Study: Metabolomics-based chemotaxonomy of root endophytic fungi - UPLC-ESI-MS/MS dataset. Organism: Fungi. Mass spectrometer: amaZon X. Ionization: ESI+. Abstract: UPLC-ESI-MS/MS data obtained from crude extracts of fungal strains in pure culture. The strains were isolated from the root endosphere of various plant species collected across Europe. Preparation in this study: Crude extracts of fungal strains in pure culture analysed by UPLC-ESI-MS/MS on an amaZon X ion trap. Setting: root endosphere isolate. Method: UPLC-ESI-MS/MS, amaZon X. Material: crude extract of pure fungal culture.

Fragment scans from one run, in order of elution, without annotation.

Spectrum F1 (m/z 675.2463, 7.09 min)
mass;RA
224.972;53
325.031;999
326.036;54
576.128;91
607.167;136
624.160;61
624.517;61
625.113;581
643.121;152
656.705;48
657.230;173

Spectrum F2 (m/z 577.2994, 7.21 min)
mass;RA
179.979;200
195.960;198
279.970;999
280.943;110
297.996;89
314.920;90
382.981;115
426.974;196
427.991;161
443.141;113
459.036;495
460.038;160
526.957;134
540.776;110
541.042;88
545.050;95
559.222;150
560.094;101

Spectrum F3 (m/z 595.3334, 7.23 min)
mass;RA
310.006;79
327.986;193
416.970;54
444.953;88
459.032;264
460.044;112
477.033;133
486.148;89
527.197;74
545.155;265
546.150;137
547.210;51
559.181;189
560.193;82
563.172;80
575.237;69
577.165;999
578.143;255

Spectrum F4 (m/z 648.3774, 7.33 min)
mass;RA
333.876;86
334.847;150
360.856;57
361.863;102
362.784;119
364.834;174
389.816;90
390.831;49
391.804;999
392.772;347
488.900;57
497.575;53
498.551;80
519.976;96
520.951;49
548.080;59
617.172;57
629.201;107

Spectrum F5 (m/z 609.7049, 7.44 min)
mass;RA
412.034;152
428.050;147
429.089;365
445.017;180
446.019;977
447.032;332
459.062;288
461.048;201
475.077;221
477.095;358
491.096;394
493.082;781
509.162;202
549.130;535
550.186;196
559.152;388
577.172;999
578.176;241

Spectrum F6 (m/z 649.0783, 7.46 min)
mass;RA
257.901;58
289.993;999
291.075;141
319.932;69
328.047;71
331.932;73
334.826;64
345.979;58
361.889;72
391.798;241
489.011;200
500.947;217
517.141;80
518.993;419
520.009;204
617.275;183
629.232;182
630.193;69

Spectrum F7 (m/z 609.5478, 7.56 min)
mass;RA
328.080;322
415.021;181
429.001;237
445.064;117
446.039;999
447.026;258
459.093;218
460.075;139
461.087;242
475.083;260
477.076;325
491.109;313
493.088;635
549.201;121
559.168;225
577.177;789
578.182;220
591.172;447

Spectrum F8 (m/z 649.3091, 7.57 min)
mass;RA
276.039;144
289.999;999
291.034;126
292.008;74
320.020;189
328.055;219
391.763;92
392.753;67
456.954;80
488.990;328
573.161;251
587.268;88
599.176;170
603.187;91
617.224;158
631.256;293
632.199;101
634.256;106

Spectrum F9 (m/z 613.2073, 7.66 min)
mass;RA
327.998;999
328.994;76
402.995;51
457.003;54
477.086;40
479.087;67
493.039;50
495.081;57
559.160;47
575.125;41
576.080;52
577.199;322
578.228;49
593.170;96
594.144;53
595.209;131

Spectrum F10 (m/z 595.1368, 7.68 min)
mass;RA
328.035;985
413.018;170
420.928;138
424.999;152
442.988;139
458.972;227
461.054;142
477.023;365
498.114;176
523.203;149
541.143;613
543.159;162
545.131;230
559.187;430
561.139;155
575.186;605
576.200;190
577.178;999

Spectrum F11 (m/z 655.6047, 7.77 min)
mass;RA
290.878;54
493.046;60
504.890;46
507.039;531
508.061;115
525.062;999
526.078;272
537.058;275
538.076;97
555.067;360
556.147;67
582.183;74
605.175;411
606.183;111
607.164;112
623.139;310
624.188;59
637.205;166

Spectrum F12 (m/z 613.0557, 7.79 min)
mass;RA
193.009;262
325.022;876
326.039;267
328.015;999
474.995;246
494.016;253
494.982;410
561.119;260
562.199;237
575.161;369
576.211;276
577.158;494
579.174;350
592.425;285
593.187;847
593.998;239
594.244;280
595.190;343

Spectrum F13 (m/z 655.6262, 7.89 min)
mass;RA
325.103;88
493.028;97
507.035;436
508.097;107
525.060;999
526.072;223
537.085;220
555.139;311
556.081;76
605.148;343
606.108;101
607.110;197
608.147;106
623.205;307
624.141;77
635.194;164
637.205;402
638.280;103

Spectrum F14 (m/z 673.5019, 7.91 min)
mass;RA
292.989;115
295.993;100
308.028;285
325.020;787
326.048;352
340.991;79
342.052;155
539.109;134
606.054;95
620.825;80
637.224;431
639.221;196
652.880;185
653.265;224
654.083;187
654.341;96
654.553;96
655.153;999

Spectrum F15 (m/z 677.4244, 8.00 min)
mass;RA
295.983;542
325.063;198
378.927;141
391.802;648
392.736;133
449.980;131
478.999;163
497.050;648
498.018;514
515.058;999
516.116;173
523.101;128
548.232;221
639.121;128
641.243;210
657.141;315
658.093;198
659.243;435

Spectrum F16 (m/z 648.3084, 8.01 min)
mass;RA
277.869;50
283.804;50
310.780;63
332.823;65
333.844;78
334.821;209
361.789;79
362.842;105
364.796;203
389.789;51
391.768;999
392.791;299
486.992;106
519.990;68
520.994;52
616.238;68
629.278;91
630.256;67

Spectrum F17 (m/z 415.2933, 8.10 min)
mass;RA
119.085;999
120.009;112
126.990;42
132.982;133
246.947;115
276.933;116
279.008;67
294.990;146
396.989;174

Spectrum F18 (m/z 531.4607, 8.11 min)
mass;RA
187.130;70
204.932;97
220.032;300
230.894;69
235.050;780
235.988;123
237.089;161
242.939;376
260.988;104
261.910;78
278.932;205
295.134;95
306.900;691
396.932;419
397.042;74
397.991;151
410.991;999
411.963;335

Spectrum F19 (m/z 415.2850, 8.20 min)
mass;RA
117.032;62
119.089;999
120.052;130
126.995;59
133.025;193
246.894;69
259.023;43
276.954;130
294.973;298
396.987;160

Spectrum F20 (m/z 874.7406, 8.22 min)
mass;RA
421.002;194
545.174;109
546.237;135
549.184;999
550.079;153
575.193;536
577.200;108
628.179;140
738.266;234
756.322;362
794.440;337
812.366;120
824.464;118
838.422;240
839.441;122
842.443;354
843.439;185
856.402;728

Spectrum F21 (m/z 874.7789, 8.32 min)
mass;RA
549.173;171
575.195;102
612.218;81
628.203;70
730.296;999
731.332;123
738.312;129
756.330;279
774.317;125
791.421;69
794.400;83
820.433;114
825.378;78
838.394;300
839.400;74
842.461;72
856.445;643
857.363;105

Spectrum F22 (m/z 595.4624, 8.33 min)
mass;RA
284.993;68
327.997;368
416.984;85
429.034;49
444.970;134
449.018;61
459.044;199
461.100;52
477.072;108
515.102;100
543.181;55
545.191;237
546.203;187
559.169;165
560.242;59
563.127;60
577.195;999
578.211;257

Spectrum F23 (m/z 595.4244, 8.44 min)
mass;RA
284.979;41
309.921;54
328.022;999
328.927;42
458.977;70
474.951;73
477.082;98
527.153;60
545.104;152
546.171;77
557.325;43
559.187;107
561.104;124
563.170;51
575.172;284
576.750;60
577.184;377
578.133;84

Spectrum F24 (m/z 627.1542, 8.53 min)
mass;RA
227.956;54
309.994;63
328.023;999
329.045;121
506.986;121
593.181;42
608.197;68

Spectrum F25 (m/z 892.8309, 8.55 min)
mass;RA
325.984;89
328.042;190
532.147;86
575.186;150
728.315;106
730.322;999
738.292;196
756.325;644
774.355;302
820.421;271
825.352;104
838.404;480
842.394;493
843.384;159
854.425;97
856.448;817
872.517;129
874.399;640

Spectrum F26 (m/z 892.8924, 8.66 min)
mass;RA
328.053;49
575.200;48
712.426;55
730.345;999
731.302;125
738.319;71
756.326;186
774.356;140
820.412;62
838.415;117
856.166;101
856.449;246
873.970;71
874.435;373
875.084;66
875.435;92

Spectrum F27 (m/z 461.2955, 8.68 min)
mass;RA
206.977;144
243.043;59
268.877;54
286.154;51
301.040;66
302.866;51
395.158;57
414.999;52
423.103;50
425.063;393
426.098;144
431.071;58
440.988;193
441.161;67
442.047;169
442.215;54
443.135;999
444.092;252

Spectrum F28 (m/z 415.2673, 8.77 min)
mass;RA
119.077;999
120.018;80
127.044;57
133.043;156
246.908;51
258.929;56
276.960;119
278.974;77
294.943;254
395.024;44
396.930;97

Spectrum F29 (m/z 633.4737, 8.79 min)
mass;RA
289.978;104
302.985;42
319.897;72
321.025;46
336.010;64
353.879;40
571.160;118
572.223;43
583.110;56
585.149;54
599.121;50
601.081;89
602.194;200
603.202;999
604.162;238
614.259;53
615.286;51

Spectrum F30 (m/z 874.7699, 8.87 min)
mass;RA
549.187;999
550.236;206
575.294;183
581.106;122
628.229;181
656.246;144
708.323;126
720.294;124
730.383;701
738.308;210
756.371;505
820.439;207
824.488;110
838.465;464
842.479;414
843.463;241
856.390;955
857.403;110

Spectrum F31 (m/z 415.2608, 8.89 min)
mass;RA
119.069;999
120.072;83
127.101;67
132.994;111
246.925;143
276.937;106
294.960;285
397.049;142

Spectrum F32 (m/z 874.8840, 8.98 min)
mass;RA
549.169;317
575.142;144
577.200;147
730.296;884
738.386;174
754.312;326
755.231;109
756.339;963
774.335;156
820.443;173
836.422;255
837.443;126
838.441;621
842.406;120
854.443;474
855.434;156
856.385;999
856.574;129

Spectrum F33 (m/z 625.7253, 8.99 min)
mass;RA
228.014;72
279.963;59
309.932;69
328.015;999
329.050;109
489.039;50
502.092;85
506.668;98
506.996;263
575.108;145
576.291;78
592.110;59
593.147;110
594.247;53
606.321;57
606.895;55
607.208;199
608.151;130

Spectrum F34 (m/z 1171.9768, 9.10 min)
mass;RA
497.190;149
540.180;128
541.219;126
545.180;448
824.440;160
999.450;164
1017.525;321
1035.552;187
1068.534;133
1081.573;221
1082.630;150
1099.617;752
1100.623;134
1117.596;337
1135.675;441
1149.693;999
1150.602;268
1153.693;130

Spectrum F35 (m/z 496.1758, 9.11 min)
mass;RA
184.019;51
280.020;62
295.995;999
297.013;73
298.022;599
299.053;65
313.965;132
449.024;70
478.033;131

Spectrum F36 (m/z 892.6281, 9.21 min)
mass;RA
328.061;256
575.265;185
612.182;124
712.314;120
730.341;999
731.334;172
738.362;172
756.290;447
757.327;111
774.311;244
820.431;137
838.462;472
839.427;131
843.326;110
856.415;819
857.450;145
874.418;631
875.416;159

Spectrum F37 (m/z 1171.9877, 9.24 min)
mass;RA
545.106;95
1017.539;251
1035.493;252
1037.539;100
1053.541;166
1088.691;95
1099.693;659
1117.698;557
1118.476;95
1133.717;190
1134.638;177
1135.639;863
1136.661;179
1149.721;166
1150.736;158
1151.763;205
1152.535;106
1153.598;999

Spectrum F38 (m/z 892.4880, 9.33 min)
mass;RA
328.054;182
561.222;212
728.343;543
729.321;358
730.349;635
738.288;105
756.354;338
772.366;193
774.392;137
836.433;285
837.368;140
838.449;233
854.428;897
855.408;445
856.434;379
872.476;999
873.445;460
874.455;451

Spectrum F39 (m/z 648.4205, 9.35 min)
mass;RA
299.092;253
315.053;189
317.119;822
335.040;999
349.948;172
389.881;206
421.895;454
486.974;162
488.183;172
520.109;439
538.162;309
600.124;216
601.273;194
612.361;194
617.233;335
618.250;217
628.249;423
630.276;281

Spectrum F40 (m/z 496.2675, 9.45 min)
mass;RA
296.009;999
296.984;110
313.985;139

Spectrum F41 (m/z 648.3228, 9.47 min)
mass;RA
296.028;443
315.035;197
317.041;713
335.054;999
369.939;200
391.783;189
508.115;417
528.083;171
548.073;185
614.170;182
615.186;417
616.138;322
617.274;243
619.048;259
628.151;275
628.411;191
629.142;247
630.362;292

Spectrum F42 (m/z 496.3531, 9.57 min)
mass;RA
295.996;999
297.009;128
313.930;109

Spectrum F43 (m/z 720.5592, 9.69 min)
mass;RA
262.996;224
265.014;153
283.034;150
296.005;173
301.129;143
317.031;145
319.030;180
387.101;548
389.105;862
405.094;325
407.094;157
577.379;283
596.307;247
652.270;163
684.338;224
700.412;243
702.376;999
703.378;280

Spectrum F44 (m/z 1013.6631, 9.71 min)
mass;RA
335.986;428
508.117;55
516.137;360
517.135;111
518.135;999
649.313;50
679.305;104
680.291;77
681.405;81
978.469;90
979.507;68
980.476;99
992.028;56
992.534;64
993.509;78
994.007;65
994.466;47
995.571;74

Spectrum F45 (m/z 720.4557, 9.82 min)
mass;RA
263.019;183
295.983;274
298.029;167
387.106;632
389.158;639
405.114;411
407.111;381
576.487;297
577.417;930
578.351;424
602.211;163
671.242;173
682.307;202
683.343;236
684.349;200
700.344;526
701.350;424
702.386;999

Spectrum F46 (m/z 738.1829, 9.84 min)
mass;RA
296.021;259
405.125;518
406.146;272
407.144;254
423.105;348
618.220;292
636.247;255
700.367;200
702.430;212
703.298;202
704.341;224
717.349;350
718.315;999
719.417;397
720.389;621
725.784;461
726.247;424
726.749;314

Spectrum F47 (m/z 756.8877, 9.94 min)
mass;RA
407.131;64
620.274;145
621.294;53
720.380;999
721.334;325
738.403;60

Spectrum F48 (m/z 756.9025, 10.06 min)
mass;RA
407.121;73
620.329;158
621.333;49
702.416;58
718.375;58
719.298;42
720.347;999
721.283;322
736.324;93
737.454;50
738.345;54

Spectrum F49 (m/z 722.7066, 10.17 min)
mass;RA
247.125;53
291.084;157
292.093;50
299.064;69
335.086;77
387.085;56
425.109;999
426.156;168
579.209;59
586.247;57
617.264;51
661.341;54
704.630;54
705.397;922
706.389;315

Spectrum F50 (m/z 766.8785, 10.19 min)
mass;RA
247.111;43
279.034;41
291.107;239
308.986;54
335.063;106
353.055;47
661.403;56
705.285;53
749.440;999
750.414;313

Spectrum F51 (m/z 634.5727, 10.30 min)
mass;RA
291.078;137
298.973;47
335.033;168
491.064;71
529.208;56
573.293;47
617.321;999
618.323;260

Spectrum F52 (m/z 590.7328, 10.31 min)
mass;RA
291.095;182
292.110;51
447.078;88
573.256;999
574.241;211

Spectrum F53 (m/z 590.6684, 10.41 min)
mass;RA
277.088;60
291.080;138
447.057;93
490.101;43
572.310;152
573.268;999
574.269;173

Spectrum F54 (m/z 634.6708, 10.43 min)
mass;RA
279.075;43
291.052;138
299.002;53
301.016;40
335.074;144
335.970;44
491.101;142
596.398;62
614.289;81
616.243;44
617.295;999
618.269;217

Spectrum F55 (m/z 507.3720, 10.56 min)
mass;RA
155.035;71
171.004;57
243.011;199
275.037;71
286.957;93
293.110;88
299.025;227
334.079;66
335.979;77
348.981;155
381.027;999
382.015;131
421.063;372
422.128;70
461.123;54
487.115;54
488.118;320
490.133;143

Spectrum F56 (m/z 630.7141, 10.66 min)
mass;RA
207.924;79
299.068;999
300.053;185
317.087;319
318.034;100
356.022;121
374.081;122
453.026;70
484.070;170
486.080;76
509.290;79
538.213;87
539.303;110
555.334;92
594.275;153
611.270;106
612.156;85
613.241;81

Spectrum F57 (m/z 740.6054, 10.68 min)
mass;RA
265.013;62
283.060;78
296.039;325
297.047;66
389.178;108
391.116;372
407.156;111
409.140;815
410.147;129
604.290;176
616.221;100
686.467;147
703.319;65
704.361;999
705.370;189
720.361;113
722.393;360
723.427;125

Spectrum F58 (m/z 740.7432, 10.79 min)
mass;RA
296.049;175
389.169;100
391.142;180
407.127;194
409.145;363
410.168;72
604.334;147
686.399;118
692.453;73
702.363;116
703.481;114
704.354;999
705.333;136
719.412;130
720.381;295
721.419;159
722.381;688
723.409;93

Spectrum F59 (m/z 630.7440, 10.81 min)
mass;RA
299.089;999
300.097;184
317.100;454
356.063;176
374.074;84
453.051;142
454.061;103
455.059;74
470.141;77
484.093;228
509.220;95
512.172;97
538.209;93
583.262;80
594.263;105
600.220;85
612.264;124
613.313;84

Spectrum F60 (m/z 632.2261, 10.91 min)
mass;RA
207.951;354
261.055;183
299.060;581
301.100;964
317.055;394
318.004;184
319.083;999
358.071;387
376.060;172
384.012;272
484.050;354
500.038;177
530.093;300
540.197;435
594.288;178
596.196;271
612.331;506
614.294;400

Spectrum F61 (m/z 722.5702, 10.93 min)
mass;RA
377.092;209
389.121;327
391.100;287
405.133;227
406.104;236
407.128;361
578.536;494
579.484;358
604.237;225
655.274;218
673.309;240
684.324;298
686.344;307
687.356;479
702.391;893
703.457;503
704.407;999
705.371;240

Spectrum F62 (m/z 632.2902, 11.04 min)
mass;RA
207.908;185
299.013;134
301.097;866
302.117;221
317.064;999
317.934;139
319.094;640
358.095;240
454.964;134
458.048;122
486.060;216
512.203;239
514.088;145
540.215;190
596.260;296
612.326;280
613.307;128
614.268;294

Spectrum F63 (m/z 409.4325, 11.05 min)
mass;RA
185.032;88
195.024;117
210.993;88
213.013;272
249.064;95
251.017;112
261.046;79
263.064;167
265.054;141
267.036;999
268.074;169
295.038;148
307.046;118
309.051;529
310.073;165
321.080;377
322.140;91
391.138;346

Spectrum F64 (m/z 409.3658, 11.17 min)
mass;RA
171.051;214
173.003;511
195.034;202
197.052;168
199.027;210
209.024;203
213.070;305
223.012;141
249.069;176
251.028;242
265.027;386
267.049;999
268.014;146
269.037;275
306.994;141
309.104;187
321.067;247
391.098;605

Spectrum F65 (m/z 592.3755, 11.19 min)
mass;RA
279.114;155
296.006;487
311.122;99
311.997;689
492.094;102
540.258;106
542.262;94
543.199;96
545.203;160
548.285;251
554.235;95
556.248;266
558.280;489
572.263;390
573.221;248
573.709;109
574.249;999
575.266;217

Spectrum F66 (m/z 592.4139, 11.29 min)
mass;RA
211.978;88
279.109;110
296.024;417
298.049;164
311.086;137
311.953;438
492.153;212
524.234;103
542.222;182
543.226;146
545.232;102
556.195;251
558.255;118
572.073;94
573.306;109
573.808;113
574.257;999
575.213;222

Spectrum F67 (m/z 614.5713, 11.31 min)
mass;RA
265.137;71
300.107;63
328.137;458
329.216;79
357.883;58
415.044;293
546.249;151
547.271;76
564.292;214
576.303;92
578.326;126
579.380;67
582.279;80
594.383;159
596.301;127
596.726;101
597.320;999
598.332;191

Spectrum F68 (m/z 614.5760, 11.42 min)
mass;RA
296.007;441
328.140;387
354.910;231
356.915;291
415.037;589
476.147;145
494.087;606
546.298;227
558.211;183
564.287;220
576.281;817
577.363;527
578.364;295
582.212;157
594.243;999
595.276;503
596.400;444
597.381;699

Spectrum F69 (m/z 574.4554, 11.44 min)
mass;RA
259.086;81
279.008;114
280.020;97
296.032;116
335.967;100
410.042;82
455.181;341
524.325;210
525.253;209
526.289;94
527.216;141
538.258;277
542.238;134
543.296;89
554.331;106
555.233;141
556.247;999
557.267;407

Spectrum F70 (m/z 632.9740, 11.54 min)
mass;RA
207.891;121
291.958;85
301.016;225
303.106;240
319.079;999
320.101;159
321.075;227
335.953;163
360.092;113
378.140;95
458.009;89
488.114;80
490.079;99
514.129;70
531.127;115
598.320;182
614.305;80
616.241;130

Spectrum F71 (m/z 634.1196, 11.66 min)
mass;RA
303.050;43
319.100;999
320.048;132
321.035;57
335.948;187

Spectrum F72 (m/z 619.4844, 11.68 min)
mass;RA
499.277;115
601.247;999
602.185;364
603.200;65

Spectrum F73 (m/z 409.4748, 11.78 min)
mass;RA
175.021;52
199.031;78
209.048;57
211.073;659
212.068;89
213.038;57
225.104;89
245.030;56
251.079;66
252.960;53
267.059;98
269.032;999
270.056;186
285.012;95
306.957;51
321.050;53
391.135;149
392.162;82

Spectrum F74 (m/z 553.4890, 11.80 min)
mass;RA
295.976;111
418.986;999
419.955;223
518.138;57
